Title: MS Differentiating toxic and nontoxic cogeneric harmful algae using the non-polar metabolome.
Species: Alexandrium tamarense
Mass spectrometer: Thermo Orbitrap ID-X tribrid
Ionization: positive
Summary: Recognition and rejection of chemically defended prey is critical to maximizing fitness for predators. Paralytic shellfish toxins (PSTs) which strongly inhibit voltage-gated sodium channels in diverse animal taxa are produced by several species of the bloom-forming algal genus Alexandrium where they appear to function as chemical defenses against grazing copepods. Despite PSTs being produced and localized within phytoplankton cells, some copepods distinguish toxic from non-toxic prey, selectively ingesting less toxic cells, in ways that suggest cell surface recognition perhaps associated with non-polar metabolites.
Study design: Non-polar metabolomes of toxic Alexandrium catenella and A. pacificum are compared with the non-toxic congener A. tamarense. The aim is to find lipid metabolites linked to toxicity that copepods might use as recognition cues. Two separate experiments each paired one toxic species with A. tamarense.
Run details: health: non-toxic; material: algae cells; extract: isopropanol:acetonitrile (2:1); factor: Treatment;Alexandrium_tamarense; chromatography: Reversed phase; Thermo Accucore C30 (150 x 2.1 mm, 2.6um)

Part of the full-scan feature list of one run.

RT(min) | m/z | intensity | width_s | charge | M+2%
2.75 | 760.647 | 4.7e6 | 3 | 1 | -
2.75 | 742.637 | 4.6e6 | 3 | 1 | -
2.75 | 765.603 | 4.5e6 | 2 | 1 | -
2.76 | 772.500 | 7.3e6 | 3 | 1 | 13
2.77 | 832.593 | 2.6e7 | 7 | 1 | 14
2.77 | 791.461 | 6.8e6 | 5 | 1 | -
2.78 | 784.500 | 8.2e8 | 4 | 1 | 14
2.78 | 1550.966 | 4.2e7 | 3 | 1 | 57
2.78 | 605.420 | 9.7e6 | 4 | 1 | 8
2.79 | 789.454 | 5.2e7 | 5 | 1 | -
2.79 | 816.599 | 3.9e7 | 7 | 1 | 15
2.79 | 814.583 | 2.4e7 | 4 | 1 | -
2.79 | 974.584 | 1.9e7 | 4 | 1 | 17
2.79 | 331.227 | 5.1e6 | 4 | 1 | -
2.80 | 812.531 | 1.9e7 | 4 | 1 | 13
2.80 | 1555.921 | 7.5e6 | 4 | 1 | 60
2.81 | 834.588 | 1.0e7 | 3 | 1 | 17
2.81 | 756.541 | 6.3e6 | 3 | 1 | 12
2.82 | 806.557 | 7.5e6 | 3 | 1 | 15
2.85 | 818.557 | 5.7e7 | 3 | 1 | 15
2.85 | 774.516 | 8.5e6 | 3 | 1 | 12
2.87 | 976.599 | 1.7e8 | 5 | 1 | 19
2.88 | 786.515 | 7.3e8 | 4 | 1 | 14
2.88 | 1554.997 | 3.9e7 | 4 | 1 | 50
2.88 | 1745.081 | 1.7e7 | 4 | 1 | 60
2.88 | 607.436 | 8.4e6 | 5 | 1 | 9
2.88 | 718.526 | 5.7e6 | 4 | 1 | 14
2.88 | 333.242 | 4.9e6 | 4 | 1 | -
2.90 | 814.547 | 1.9e7 | 6 | 1 | 17
2.90 | 1559.952 | 1.1e7 | 6 | 1 | 54
2.91 | 791.470 | 3.3e7 | 6 | 1 | 13
2.92 | 860.603 | 1.9e7 | 3 | 1 | 16
2.93 | 820.572 | 8.2e7 | 3 | 1 | 16
2.94 | 854.635 | 5.8e6 | 3 | 1 | 14
2.94 | 952.599 | 5.1e6 | 3 | 1 | 21
2.96 | 456.489 | 1.1e7 | 4 | 1 | 6
2.96 | 737.761 | 1.1e7 | 3 | 1 | 13
2.96 | 470.504 | 6.2e6 | 4 | 1 | -
2.97 | 369.384 | 5.4e7 | 6 | 1 | 3
2.97 | 716.567 | 3.5e7 | 4 | 1 | 10
